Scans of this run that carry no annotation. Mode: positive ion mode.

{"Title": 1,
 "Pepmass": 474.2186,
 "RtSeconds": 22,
 "productMz": [86.0971,132.1019,133.0594,133.1056],
 "intensity": [347,1000,44,104]}

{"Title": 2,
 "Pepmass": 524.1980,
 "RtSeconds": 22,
 "productMz": [123.0446,127.0382,136.0758,145.0474,147.0427,163.0573,165.0550,166.0561,182.0811,183.0829,185.0417,347.0950,365.1070],
 "intensity": [82,80,683,121,77,43,901,82,1000,79,57,115,250]}

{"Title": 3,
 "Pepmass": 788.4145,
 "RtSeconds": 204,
 "productMz": [289.0746,528.2837,675.3360,771.3887,788.4141],
 "intensity": [35,33,67,79,1000]}

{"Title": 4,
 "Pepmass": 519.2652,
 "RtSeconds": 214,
 "productMz": [130.0494,215.1401,271.0601,272.0635],
 "intensity": [55,50,1000,180]}

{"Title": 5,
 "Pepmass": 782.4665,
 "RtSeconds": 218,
 "productMz": [129.1031,147.0771,183.1495,197.1651,226.1205,228.1706,233.1294,244.1295,245.1337,277.0334,323.2421,341.2575,354.2134,407.1938,471.0823,504.2464,524.3215,537.3709,555.3087,720.4414,779.1988,782.4670],
 "intensity": [115,157,71,147,62,74,61,1000,101,52,55,151,80,68,61,100,120,86,56,96,87,620]}

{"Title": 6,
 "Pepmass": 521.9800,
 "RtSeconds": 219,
 "productMz": [70.0665,84.0824,129.1034,130.0488,147.0769,169.1348,183.1510,197.1293,197.1631,200.1753,211.1446,226.1175,227.1029,244.1294,245.1322,271.0592,272.0643,313.2597,323.2455,341.2560,354.2106,425.2489],
 "intensity": [203,167,403,175,365,135,173,101,130,120,127,219,119,1000,98,468,173,102,117,332,130,96]}

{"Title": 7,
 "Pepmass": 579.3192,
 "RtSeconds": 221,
 "productMz": [136.0758,137.0790,147.0467,155.0811,169.1331,173.0917,175.1146,181.0972,182.0974,197.1291,202.0852,258.0760,264.1341,275.1033,292.1289,354.2144,369.2357,411.2358,421.1754,428.2591,429.2705,541.3413],
 "intensity": [1000,93,91,64,223,106,63,535,60,72,65,69,59,99,450,156,107,147,157,242,52,150]}

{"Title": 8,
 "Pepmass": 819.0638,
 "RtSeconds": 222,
 "productMz": [159.1124,187.1064,201.1245,216.0988,234.1085,243.1432,276.1344,277.1201,294.1459,296.1984,300.1909,321.1387,369.2131,370.2172,387.2235,482.2984,500.3080,569.3281,587.3405,634.3419,809.9057,810.4080],
 "intensity": [212,486,222,367,297,210,301,266,288,266,525,392,1000,259,654,695,322,232,334,256,325,317]}

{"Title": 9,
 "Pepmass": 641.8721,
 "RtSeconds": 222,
 "productMz": [147.0765,173.1289,201.1227,227.1022,244.1294,245.1322],
 "intensity": [199,123,44,61,1000,116]}

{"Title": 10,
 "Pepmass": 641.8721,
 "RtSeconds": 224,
 "productMz": [147.0765,173.1284,201.1232,216.0974,227.1033,244.1292,245.1322],
 "intensity": [208,125,72,42,55,1000,125]}

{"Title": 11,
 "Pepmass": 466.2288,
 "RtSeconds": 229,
 "productMz": [110.0710,120.0808,129.0991,153.1274,163.0747,175.1240,271.0594,272.0644,274.1845,303.0508,304.0557,373.2566],
 "intensity": [41,198,72,49,44,69,193,41,44,1000,135,60]}

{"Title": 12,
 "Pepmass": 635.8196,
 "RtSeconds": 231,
 "productMz": [70.0669,86.0990,110.0705,192.0660,197.1284,225.1249,235.1191,263.1405,264.1404,271.0643,333.1466,400.2069,554.7916,555.2958,593.8035,594.3023,608.8007,609.3051,617.8165,618.3173,626.8182,627.3149],
 "intensity": [75,72,144,97,128,83,69,1000,103,127,73,67,216,101,123,134,193,226,124,78,160,203]}

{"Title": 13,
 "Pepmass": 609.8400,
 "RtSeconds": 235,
 "productMz": [89.0570,129.1029,133.0852,137.0599,163.0753,169.1331,177.1122,199.1839,227.1790,263.1392,271.0584,295.1361,321.1349,327.1529,351.1618],
 "intensity": [562,290,752,1000,799,318,831,427,290,332,548,307,643,286,367]}

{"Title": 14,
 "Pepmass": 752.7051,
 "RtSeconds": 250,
 "productMz": [120.0802,147.0774,235.1193,244.1301,245.1297,278.1501,296.1627,324.1573,341.1840,342.1883,367.2334,377.2240,395.2323,516.7283,517.2345,526.2735,542.2243,621.7997,622.3024,622.7996,670.2789,670.3227],
 "intensity": [68,101,68,685,86,105,97,57,1000,176,85,62,94,144,54,96,57,104,92,51,92,66]}

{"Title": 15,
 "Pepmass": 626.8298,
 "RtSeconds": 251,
 "productMz": [136.0761,177.0563,185.1640,213.1620,217.1356,227.1028,271.0648,479.9897,541.0089,542.0095,622.0256,623.0345,624.0402,625.0373],
 "intensity": [82,59,41,42,63,49,41,49,87,45,56,462,1000,114]}

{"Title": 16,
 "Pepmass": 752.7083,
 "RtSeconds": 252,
 "productMz": [104.0546,110.0734,120.0814,147.0743,195.1155,244.1314,245.1302,266.1260,278.1520,296.1604,341.1838,342.1902,363.1773,367.2414,395.2326,516.7321,517.2344,526.2696,527.2826,621.7955,670.2797,673.3401],
 "intensity": [63,57,188,62,52,623,88,60,79,88,1000,195,59,61,183,117,99,71,55,123,125,83]}

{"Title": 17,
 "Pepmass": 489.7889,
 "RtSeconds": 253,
 "productMz": [70.0667,86.0983,115.0854,173.1297,174.1322,198.1254,226.1207,227.1224,229.1569,230.1598,243.1114,295.1442,312.1657,323.1346,326.2109,327.2149,340.1646,341.1664,425.2544,437.2192,453.2485,454.2552],
 "intensity": [180,158,76,573,63,157,736,105,1000,131,140,64,77,100,625,139,818,122,183,106,285,92]}

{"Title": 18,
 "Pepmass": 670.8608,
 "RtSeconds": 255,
 "productMz": [110.0726,120.0825,136.0760,173.1310,201.1254,202.1306,217.1362,235.1450,245.1295,270.1232,300.1949,301.1991,365.2228,439.7381,463.2561,480.2598,502.2823,521.2683,521.7679,537.2809,634.3384,635.3398],
 "intensity": [104,94,201,657,1000,139,237,123,143,245,532,167,94,148,80,107,150,151,96,85,674,274]}

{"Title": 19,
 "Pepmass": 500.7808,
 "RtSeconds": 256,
 "productMz": [70.0677,120.0820,121.0861,129.1037,141.1039,169.0963,173.1309,186.1268,199.1090,217.1363,219.1513,227.1047,245.1316,247.1443,315.1745,318.1823,326.1776,333.1864,340.1719,404.2599,461.2757,467.2550],
 "intensity": [140,1000,161,307,155,100,170,179,212,480,473,284,164,177,77,76,149,73,71,75,116,120]}

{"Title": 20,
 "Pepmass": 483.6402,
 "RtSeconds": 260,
 "productMz": [72.0827,84.0455,84.0821,86.0981,101.0729,119.0511,129.1041,132.1038,136.0775,137.0814,183.1518,197.1681,200.1408,211.1460,247.1471,249.1629,337.2279,339.2074,393.7716,394.2717,407.7673,450.3108],
 "intensity": [79,82,159,207,99,62,340,198,1000,90,275,137,74,70,66,59,61,134,183,96,93,69]}

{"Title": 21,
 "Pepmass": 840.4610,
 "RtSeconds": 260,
 "productMz": [120.0815,136.0782,147.0778,185.1671,213.1629,217.1390,227.1055,233.1307,244.1321,245.1328,376.2242,408.2010,502.2849,530.2892,652.3486,652.8505,653.3491,733.8822,734.3936,798.4331,816.4507,840.4622],
 "intensity": [44,209,115,178,351,191,51,49,1000,202,69,57,45,53,193,98,47,79,80,44,73,137]}

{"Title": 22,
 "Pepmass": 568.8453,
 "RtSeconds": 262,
 "productMz": [84.0818,86.0978,101.0722,129.1049,132.1036,136.0773,137.0795,183.1512,197.1674,211.1485,231.1728,235.1452,247.1474,264.1378,339.2070,340.2125,377.2585,387.2419,405.2541,406.2572,502.2746,502.3064],
 "intensity": [132,119,224,184,151,1000,129,247,122,258,141,156,132,124,589,131,149,159,596,139,178,273]}

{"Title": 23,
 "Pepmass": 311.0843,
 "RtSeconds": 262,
 "productMz": [92.0511,108.0457,154.0628,155.0702,156.0132,156.0784,157.0812,173.0598,218.0252,230.0822,245.1060,311.0839],
 "intensity": [147,305,109,77,422,1000,71,69,94,46,137,244]}

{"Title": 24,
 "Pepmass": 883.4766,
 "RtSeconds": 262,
 "productMz": [136.0771,147.0781,173.1308,201.1258,202.1288,217.1358,235.1481,244.1316,245.1343,300.1953,301.1963,408.1972,463.2599,530.7866,652.3492,652.8524,653.3522,733.8843,734.3864,734.8855,816.4435,883.4771],
 "intensity": [78,110,191,547,69,141,71,1000,186,719,101,60,133,56,161,110,57,65,70,56,79,267]}

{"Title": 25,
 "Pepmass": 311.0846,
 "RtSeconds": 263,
 "productMz": [92.0510,108.0459,141.0551,154.0631,155.0704,156.0133,156.0788,157.0814,173.0606,218.0256,230.0826,245.1063,311.0843],
 "intensity": [191,381,42,112,86,398,1000,67,81,84,47,120,187]}

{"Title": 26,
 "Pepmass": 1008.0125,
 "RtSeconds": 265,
 "productMz": [183.1517,205.1003,211.1468,212.1061,318.1846,325.1907,326.1927,415.2390,416.2426,422.2444,507.3356,535.3290,536.3323,546.2834,845.4174,845.9219,905.4656,905.9662,906.4698,950.9698,951.4694,1008.0120],
 "intensity": [137,27,199,101,41,130,24,399,100,45,29,57,24,49,38,26,45,53,26,39,40,1000]}

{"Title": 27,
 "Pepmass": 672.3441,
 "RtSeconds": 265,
 "productMz": [70.0674,104.0548,129.1037,144.0824,146.0632,159.0948,183.1516,184.1089,187.0779,188.0730,189.0755,205.0975,206.0980,211.1457,212.1057,318.1830,325.1894,333.2183,415.2396,422.2462,535.3281,670.4149],
 "intensity": [88,46,58,45,134,137,278,42,43,1000,117,368,56,193,207,62,166,69,82,62,50,216]}

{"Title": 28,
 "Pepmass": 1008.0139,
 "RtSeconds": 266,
 "productMz": [183.1520,205.0986,211.1474,212.1062,318.1848,325.1914,415.2383,416.2419,422.2448,507.3333,535.3262,546.2818,845.4220,845.9193,846.4211,848.9194,905.4630,905.9663,906.4682,950.9689,951.4702,1008.0143],
 "intensity": [173,54,288,120,58,155,462,109,66,41,42,54,39,40,33,35,35,47,33,49,54,1000]}

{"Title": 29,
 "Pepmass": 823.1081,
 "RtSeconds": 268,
 "productMz": [155.0856,183.1501,213.0883,217.1370,230.1161,231.1178,245.1335,252.1369,337.2286,338.2304,365.2219,494.2831,594.3260,609.3472,733.4000,733.9049,815.4354],
 "intensity": [97,82,61,83,1000,176,73,40,234,51,163,54,73,78,54,44,48]}

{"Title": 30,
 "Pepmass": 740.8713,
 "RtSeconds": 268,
 "productMz": [70.0678,120.0826,166.0900,167.0847,185.0958,209.0951,217.1363,226.1574,233.0987,245.1331,261.0927,263.1423,264.1456,326.1740,389.2203,392.1872,588.3055,610.8262,611.3331,633.3475,714.3891,715.3876],
 "intensity": [64,53,93,86,133,55,256,215,254,125,100,1000,150,76,69,54,54,140,101,51,165,71]}

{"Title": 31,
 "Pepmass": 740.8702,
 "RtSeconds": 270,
 "productMz": [70.0673,129.1043,166.0896,181.1033,185.0935,209.0969,217.1367,226.1596,233.0987,245.1311,261.0960,263.1425,264.1434,326.1759,374.1747,389.2218,585.3459,588.3127,610.8329,611.3304,633.3513,714.3813],
 "intensity": [92,44,99,48,112,47,193,186,158,82,50,1000,175,59,72,86,64,60,90,53,68,67]}

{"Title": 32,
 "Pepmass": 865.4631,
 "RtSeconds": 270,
 "productMz": [133.0620,155.0832,183.1518,200.1086,213.0911,230.1157,231.1220,337.2237,341.1869,365.2245,412.2237,429.2099,516.2408,529.3055,594.3300,595.3389,609.3463,710.3813,711.3745,728.4004,838.4598,839.4591],
 "intensity": [57,59,78,82,57,1000,61,185,66,194,66,60,77,61,299,107,71,67,62,150,93,81]}

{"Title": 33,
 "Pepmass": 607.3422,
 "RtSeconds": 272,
 "productMz": [70.0671,120.0839,133.0613,136.0779,155.0852,183.1520,185.1669,213.0892,213.1626,217.1366,230.1164,231.1185,240.1728,245.1301,252.1355,337.2276,338.2290,365.2234,376.2275,399.2076,473.2807,594.3329],
 "intensity": [78,58,71,128,129,123,199,123,140,74,1000,113,50,102,97,271,47,183,48,90,61,58]}

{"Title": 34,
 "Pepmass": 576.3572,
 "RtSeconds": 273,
 "productMz": [70.0665,86.0980,127.0886,155.0844,183.1522,211.1478,231.1722,313.6939,331.1963,342.2063,342.7073,356.2063,390.7340,391.2338,404.7311,405.2323,405.7342,410.2583,447.2799,447.7804,461.2762,467.2801],
 "intensity": [193,400,104,200,304,179,472,116,167,309,139,198,507,222,1000,500,134,176,243,154,171,119]}

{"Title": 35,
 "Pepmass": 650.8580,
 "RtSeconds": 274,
 "productMz": [70.0671,133.0622,136.0775,155.0835,173.1308,183.1524,201.1258,213.0894,217.1363,230.1165,231.1198,245.1317,252.1374,300.1953,301.1989,337.2277,365.2228,399.2089,463.2617,594.3300,595.3367,609.3477],
 "intensity": [54,59,79,107,191,96,333,116,82,1000,106,80,95,233,51,313,198,52,50,123,49,99]}

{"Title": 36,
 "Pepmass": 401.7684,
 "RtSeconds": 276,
 "productMz": [70.0660,86.0984,110.0724,166.0644,178.1362,183.1518,207.1651,223.1578,224.1639,229.1592,230.1652,233.1430,234.1259,251.1528,252.1590,261.1367,279.1472,346.2249,364.2393,365.2451,376.2054,399.3183],
 "intensity": [138,60,314,318,78,49,57,354,65,426,61,60,230,1000,130,141,121,64,373,122,211,55]}

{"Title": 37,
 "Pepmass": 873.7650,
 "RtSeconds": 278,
 "productMz": [70.0666,146.0615,159.0939,169.0995,183.1522,188.0731,205.0998,211.1470,212.1054,318.1835,415.2398,416.2421,465.2250,513.7557,534.2274,556.8002,570.2991,605.2614,647.3120,690.3544,718.3492,719.3536],
 "intensity": [75,74,177,91,496,668,485,365,176,171,1000,303,104,84,132,79,88,215,99,147,515,177]}

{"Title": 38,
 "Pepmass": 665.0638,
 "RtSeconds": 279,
 "productMz": [70.0677,86.0980,120.0823,141.1047,146.0622,159.0945,167.0851,169.0993,183.1520,188.0729,205.0993,207.1171,212.1062,256.1332,415.2412,419.1967,534.2263,535.2332,605.2629,606.2682,622.0426,647.3033],
 "intensity": [342,169,178,317,155,422,272,186,549,1000,350,258,445,173,177,148,375,157,463,198,169,177]}

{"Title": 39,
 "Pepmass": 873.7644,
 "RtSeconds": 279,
 "productMz": [70.0670,141.1034,159.0940,169.0998,183.1515,188.0735,189.0766,205.1003,211.1466,212.1063,318.1854,408.2067,415.2396,416.2429,465.2294,513.7557,534.2263,605.2651,647.3140,690.3560,718.3495,719.3527],
 "intensity": [142,79,214,88,538,825,94,551,423,256,200,88,1000,232,91,85,160,289,89,144,513,201]}

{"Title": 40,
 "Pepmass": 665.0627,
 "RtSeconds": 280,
 "productMz": [70.0669,120.0827,141.1050,159.0949,167.0834,169.1002,183.1515,184.1117,185.0943,188.0723,189.0783,205.1008,207.1158,211.1481,212.1066,256.1340,534.2172,576.5980,605.2657,606.2682,622.0350,647.3099],
 "intensity": [305,190,271,328,371,294,611,169,273,1000,174,410,269,258,604,230,368,179,595,218,329,221]}

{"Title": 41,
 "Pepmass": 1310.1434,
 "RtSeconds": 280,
 "productMz": [183.1525,211.1470,318.1848,403.2026,415.2405,416.2419,419.1992,534.2242,546.2820,605.2654,606.2670,647.3142,690.3550,691.3599,700.3430,718.3498,719.3538,929.4504,1102.5269,1103.0264,1139.5918,1310.1442],
 "intensity": [41,101,34,34,416,109,33,69,61,194,60,34,102,50,59,325,118,51,34,40,33,1000]}

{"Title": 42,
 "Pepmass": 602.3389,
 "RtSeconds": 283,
 "productMz": [84.0461,86.0978,101.0728,120.0822,121.0852,132.1035,147.0785,183.1525,219.1165,233.1680,245.1897,272.1405,293.1658,307.1637,339.2078,371.1945,371.6962,403.1814,406.7142,407.2174,585.3282,586.3292],
 "intensity": [92,284,146,1000,98,98,189,89,98,125,334,132,255,138,89,435,156,458,310,161,195,91]}

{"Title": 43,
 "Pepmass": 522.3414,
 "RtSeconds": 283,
 "productMz": [86.0983,110.0707,130.0520,147.0782,166.0626,183.1516,211.1469,212.1515,223.1587,234.1266,251.1539,252.1577,260.1643,287.0546,308.1998,324.2320,364.2400,365.2390,376.2037,377.2114,421.2859,461.2919],
 "intensity": [162,104,514,929,176,359,473,83,171,195,1000,181,276,202,117,138,865,224,248,74,170,136]}

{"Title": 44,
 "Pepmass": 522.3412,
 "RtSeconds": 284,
 "productMz": [70.0673,86.0981,110.0737,130.0516,147.0784,148.0819,166.0633,183.1520,211.1472,223.1582,234.1267,251.1529,252.1565,260.1642,279.1494,308.2021,324.2306,364.2396,365.2437,376.2034,421.2870,461.2922],
 "intensity": [99,131,127,509,755,63,164,312,415,218,158,1000,159,217,67,87,116,685,147,251,116,87]}

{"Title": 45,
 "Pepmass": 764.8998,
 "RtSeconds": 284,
 "productMz": [86.0979,101.0725,120.0826,182.0831,295.1698,326.2100,410.2003,425.2018,434.2128,443.2200,452.2265,460.7232,469.7298,470.2274,478.7352,479.2389,487.7400,488.2420,488.7407,552.2678,561.2740,561.7786],
 "intensity": [361,198,1000,309,733,192,174,284,226,469,169,231,158,150,338,201,402,207,182,224,176,191]}

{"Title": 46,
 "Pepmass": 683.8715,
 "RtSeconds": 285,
 "productMz": [86.0981,101.0726,120.0824,136.0777,182.0834,199.1826,227.1785,293.1669,295.1693,307.1655,371.1944,371.6954,372.1967,403.1808,406.7130,407.2146,407.7142,480.2489,480.7492,536.7905,537.2909,613.3201],
 "intensity": [396,163,820,231,302,206,150,199,594,145,958,423,141,254,1000,452,130,458,280,225,173,525]}

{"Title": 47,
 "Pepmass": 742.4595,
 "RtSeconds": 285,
 "productMz": [127.0882,155.0834,183.1526,211.1471,212.1517,231.1735,245.1313,284.1435,302.1538,324.2326,326.2137,370.2160,371.2125,399.2093,441.3141,442.3201,484.2981,512.2947,597.3787,625.3789,626.3829,742.4602],
 "intensity": [211,488,798,942,160,390,139,248,299,405,129,132,135,406,1000,288,251,346,215,371,166,597]}

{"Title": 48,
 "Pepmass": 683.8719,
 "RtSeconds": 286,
 "productMz": [86.0981,101.0728,120.0824,136.0778,165.0568,182.0842,199.1835,293.1667,295.1696,307.1648,371.1947,371.6960,372.1947,403.1814,406.7138,407.2142,407.7163,480.2495,480.7501,536.7912,613.3215,614.3243],
 "intensity": [484,195,1000,214,138,371,184,278,593,191,949,414,138,322,856,348,134,341,220,181,494,162]}

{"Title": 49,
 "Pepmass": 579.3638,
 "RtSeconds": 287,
 "productMz": [70.0652,86.0988,110.0725,120.0829,130.0532,147.0787,183.1526,211.1456,223.1575,251.1559,260.1646,267.1553,295.1481,347.1884,365.1986,366.2001,392.2350,393.2411,450.2895,470.3050,478.2841,479.2870],
 "intensity": [155,131,167,141,606,843,201,212,124,200,385,103,142,226,1000,206,118,228,114,112,563,143]}

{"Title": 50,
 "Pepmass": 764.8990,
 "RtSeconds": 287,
 "productMz": [70.0676,86.0989,101.0743,120.0830,136.0790,173.1282,198.1272,201.1266,217.1398,229.1571,230.1583,235.1518,245.1328,295.1729,300.1960,326.2125,327.2160,340.1683,443.2091,453.2483,478.7344,479.2358],
 "intensity": [109,80,73,189,116,147,62,309,66,420,62,80,86,124,260,1000,127,213,58,92,81,68]}

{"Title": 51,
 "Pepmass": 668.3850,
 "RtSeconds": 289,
 "productMz": [70.0668,139.0409,157.1041,183.1201,217.1365,243.1419,245.1170,246.1194,383.2828,467.2143,485.2253,503.2320,622.0399],
 "intensity": [57,41,52,46,59,64,1000,151,43,53,68,40,60]}

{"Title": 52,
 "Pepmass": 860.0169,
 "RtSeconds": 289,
 "productMz": [169.1361,197.1323,211.1461,230.1168,231.1745,240.1008,258.1126,310.2165,338.1417,437.2101,441.3137,559.3367,567.3215,615.8816,616.3790,672.4171,730.9634,731.4622,850.5070,851.0114,851.5096,860.0179],
 "intensity": [543,476,259,696,353,209,758,218,247,267,422,249,244,320,229,205,458,362,421,390,226,1000]}

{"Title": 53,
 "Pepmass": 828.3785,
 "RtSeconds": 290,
 "productMz": [110.0737,120.0795,139.0420,159.1199,211.1483,223.1591,234.1297,243.1430,244.1333,245.1354,251.1550,252.1568,263.1433,278.1555,290.1271,341.1876,342.1893,364.2380,467.2135,485.2285,503.2325,644.0150],
 "intensity": [99,121,122,135,145,114,101,165,551,145,485,144,116,98,112,1000,229,295,209,155,212,183]}

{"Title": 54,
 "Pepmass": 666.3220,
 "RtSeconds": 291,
 "productMz": [117.0720,119.0872,129.0723,131.0875,137.0623,139.0411,143.0876,145.1037,155.0875,157.1037,159.1194,173.1352,183.1203,201.1308,225.1309,243.1417,253.1261,277.0757,449.2027,467.2134,485.2241,503.2339],
 "intensity": [348,290,384,588,306,903,416,530,326,721,510,474,662,489,358,1000,388,348,431,650,726,362]}

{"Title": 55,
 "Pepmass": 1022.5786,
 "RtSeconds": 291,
 "productMz": [231.1746,370.1462,400.1557,441.3140,499.1898,511.1869,529.1987,530.2030,547.2120,730.9620,731.4645,980.0500,980.5558,981.0560,986.5573,995.0617,995.5594,996.0631,996.5631,1013.0707,1013.5649,1022.5745],
 "intensity": [192,275,311,364,385,225,642,187,179,197,178,239,374,221,177,897,1000,613,307,245,221,283]}

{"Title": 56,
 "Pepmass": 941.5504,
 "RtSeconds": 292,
 "productMz": [136.0780,169.1368,181.0998,197.1316,211.1476,231.1742,275.1069,292.1336,293.1368,421.1787,422.1820,441.3142,615.8799,617.3028,730.3885,730.9639,731.4653,825.9656,826.4688,882.5086,883.0090,941.5499],
 "intensity": [325,94,206,102,113,130,99,629,92,536,122,228,95,122,179,175,154,154,136,120,120,1000]}

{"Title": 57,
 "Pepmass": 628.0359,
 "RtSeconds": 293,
 "productMz": [70.0673,86.0984,118.0887,136.0775,137.0806,169.1360,181.1001,183.1525,197.1320,211.1472,231.1742,258.1134,264.1388,275.1071,292.1335,293.1374,404.1513,421.1777,422.1820,510.8107,511.3102,617.3030],
 "intensity": [156,327,102,1000,80,261,523,153,193,107,458,122,101,155,742,126,73,418,82,82,75,85]}

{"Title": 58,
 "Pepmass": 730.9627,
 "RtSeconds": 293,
 "productMz": [86.0994,136.0757,169.1361,183.1517,197.1318,198.1363,211.1455,231.1758,310.2193,367.2412,441.3036,510.8091,511.3143,559.3409,559.8412,560.3417,615.8818,616.3794,672.4266,672.9297,673.4258,730.9646],
 "intensity": [163,117,939,172,1000,100,179,302,225,165,140,291,175,296,221,116,389,293,189,105,110,510]}

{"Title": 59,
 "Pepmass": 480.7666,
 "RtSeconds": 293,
 "productMz": [86.0983,91.0560,119.0500,136.0786,137.0814,147.0470,169.1358,181.0998,182.1039,260.1371,275.1076,292.1335,309.6756,331.6653,355.1681,421.1764,423.2206,429.2283,436.7247,457.7381,458.2433,466.2545],
 "intensity": [101,60,70,1000,163,75,103,338,60,52,91,265,47,62,51,60,59,63,58,115,62,102]}

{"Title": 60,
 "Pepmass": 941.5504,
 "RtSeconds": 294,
 "productMz": [136.0779,169.1366,181.1002,197.1318,211.1474,231.1735,258.1135,275.1069,292.1336,293.1364,421.1782,422.1818,441.3146,617.3023,730.3879,730.9622,731.4660,825.9646,826.4646,882.5068,883.0102,941.5499],
 "intensity": [415,150,309,184,173,195,135,169,938,141,676,181,305,160,227,226,165,177,162,133,137,1000]}

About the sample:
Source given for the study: food metagenome
Mass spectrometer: maXis
Material: food
Method: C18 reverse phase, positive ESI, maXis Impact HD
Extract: ethanol-water
Data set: GFOP - Food - Plate1-26;28
Tags: Food, Global FoodOmics, GFOP, Beverage
Accession: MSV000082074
